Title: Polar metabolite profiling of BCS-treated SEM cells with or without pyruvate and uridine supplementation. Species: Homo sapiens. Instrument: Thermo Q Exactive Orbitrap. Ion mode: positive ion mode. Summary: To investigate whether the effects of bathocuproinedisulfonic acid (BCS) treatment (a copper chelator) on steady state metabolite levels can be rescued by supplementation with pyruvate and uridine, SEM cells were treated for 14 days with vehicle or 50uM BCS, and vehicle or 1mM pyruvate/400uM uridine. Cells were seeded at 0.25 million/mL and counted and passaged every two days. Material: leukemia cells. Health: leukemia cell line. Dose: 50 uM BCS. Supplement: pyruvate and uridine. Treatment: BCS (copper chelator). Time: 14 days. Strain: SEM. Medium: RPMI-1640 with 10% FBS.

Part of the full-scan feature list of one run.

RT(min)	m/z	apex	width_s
0.30	286.116	4.0e4	8
0.49	274.133	3.9e4	96
0.79	237.195	4.8e5	61
1.01	166.097	3.8e4	79
1.06	182.190	2.6e5	51
1.14	199.216	7.1e4	30
1.16	183.193	3.6e4	41
1.29	87.104	4.0e4	94
1.32	211.180	4.6e4	63
1.58	251.199	3.7e4	11
1.60	285.205	3.8e4	63
1.73	385.271	4.9e5	8
1.73	886.547	4.3e5	6
1.73	884.535	3.3e5	8
1.73	339.287	2.5e5	6
1.73	909.539	2.3e5	6
1.73	864.563	1.5e5	7
1.76	885.540	4.6e5	9
1.76	87.839	3.7e5	7
1.76	280.262	3.1e5	6
1.76	932.616	3.0e5	6
1.76	100.509	2.9e5	6
1.76	653.545	1.7e5	9
1.76	655.561	1.4e5	6
1.78	691.306	5.0e5	6
1.78	880.579	3.7e5	9
1.78	611.179	2.6e5	4
1.78	83.616	2.4e5	6
1.78	684.548	1.6e5	6
1.78	87.950	1.6e5	6
1.81	676.295	5.8e5	6
1.81	85.394	5.1e5	7
1.81	748.517	4.8e5	7
1.81	610.178	3.6e5	16
1.81	722.504	3.5e5	6
1.81	883.598	2.9e5	9
1.81	89.952	2.8e5	9
1.81	357.213	2.4e5	6
1.81	85.505	2.4e5	9
1.81	415.271	2.4e5	6
1.81	774.533	2.2e5	7
1.81	85.170	2.1e5	7
1.81	179.125	1.5e5	65
1.83	716.516	5.3e5	10
1.83	824.608	5.2e5	13
1.83	702.533	5.1e5	7
1.83	371.313	5.0e5	16
1.83	87.175	4.8e5	6
1.83	884.606	4.6e5	6
1.83	425.009	4.6e5	9
1.83	758.212	4.5e5	12
1.83	87.062	4.2e5	10
1.83	648.623	3.8e5	25
1.83	92.732	3.3e5	7
1.83	82.951	3.3e5	7
1.83	842.650	3.2e5	18
1.83	89.618	3.1e5	10
1.83	738.537	3.1e5	12
1.83	728.515	3.1e5	10
1.83	429.287	2.7e5	6
1.83	728.551	2.5e5	19
1.83	82.727	2.0e5	6
1.85	820.577	5.6e5	9
1.85	730.566	5.4e5	15
1.85	87.397	5.4e5	12
1.85	81.505	5.3e5	9
1.85	778.529	4.8e5	10
1.85	690.535	4.5e5	9
1.85	870.986	4.2e5	7
1.85	693.553	4.1e5	9
1.85	462.965	4.1e5	9
1.85	818.598	4.0e5	6
1.85	205.085	3.7e5	16
1.85	81.617	3.6e5	7
1.85	87.509	3.4e5	15
1.85	84.731	3.3e5	12
1.85	412.387	3.2e5	7
1.85	449.146	3.0e5	9
1.85	78.503	2.9e5	12
1.85	89.840	2.8e5	7
1.85	86.950	2.2e5	15
1.85	86.065	1.9e5	7
1.85	87.621	1.9e5	7
1.85	85.841	1.9e5	7
1.88	692.550	4.7e5	12
1.88	449.346	4.1e5	10
1.88	463.362	4.0e5	6
1.88	477.377	3.7e5	10
1.88	297.241	3.4e5	13
1.88	505.409	3.4e5	9
1.88	824.645	3.2e5	13
1.88	81.392	2.9e5	12
1.88	98.984	2.5e5	7
1.88	84.283	2.3e5	10
1.88	692.514	2.2e5	9
1.88	87.733	2.1e5	9
1.90	811.660	5.2e5	12
1.90	303.230	3.5e5	13
1.90	82.951	3.2e5	9
1.90	370.329	2.6e5	9
